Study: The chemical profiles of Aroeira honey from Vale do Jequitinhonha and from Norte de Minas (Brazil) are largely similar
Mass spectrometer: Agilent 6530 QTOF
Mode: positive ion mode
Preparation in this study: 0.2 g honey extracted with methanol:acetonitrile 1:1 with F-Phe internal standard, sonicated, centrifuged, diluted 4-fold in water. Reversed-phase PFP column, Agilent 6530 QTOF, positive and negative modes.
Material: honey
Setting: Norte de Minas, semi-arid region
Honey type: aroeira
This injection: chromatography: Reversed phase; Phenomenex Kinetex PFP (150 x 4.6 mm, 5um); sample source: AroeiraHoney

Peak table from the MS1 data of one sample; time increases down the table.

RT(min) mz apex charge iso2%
6.26 265.026 1.2e3 - -
6.26 119.050 1.0e3 - -
6.26 144.079 9.8e2 - -
6.27 115.055 1.4e3 - -
6.27 162.087 1.4e3 - -
6.28 143.072 1.9e3 - -
6.28 232.095 1.4e3 - -
6.29 323.124 1.7e3 - -
6.29 501.157 1.2e3 - -
6.29 162.128 1.1e3 - -
6.30 303.148 1.2e3 - -
6.30 225.111 1.0e3 - -
6.31 320.116 1.3e3 - -
6.31 252.123 1.1e3 - -
6.31 280.119 1.0e3 - -
6.32 140.957 1.5e3 - -
6.32 339.156 1.1e3 - -
6.32 320.112 1.1e3 - -
6.32 120.907 1.2e3 - -
6.32 104.010 1.1e3 - -
6.33 152.903 1.5e3 - -
6.35 154.976 1.1e3 - -
6.36 232.098 1.2e3 - -
6.37 170.996 1.5e3 - -
6.37 311.071 1.4e3 - -
6.37 114.948 1.1e3 - -
6.37 198.933 1.1e3 - -
6.38 112.956 2.1e3 - -
6.39 122.097 2.5e3 - -
6.41 223.065 1.0e3 - -
6.42 161.061 1.3e3 - -
6.43 501.154 1.1e3 - -
6.43 240.122 1.0e3 - -
6.44 166.960 1.3e3 - -
6.44 126.969 1.2e3 - -
6.44 232.100 1.1e3 - -
6.45 109.100 1.1e3 - -
6.46 350.086 1.6e3 - -
6.46 140.959 1.4e3 - -
6.47 136.075 1.6e3 - -
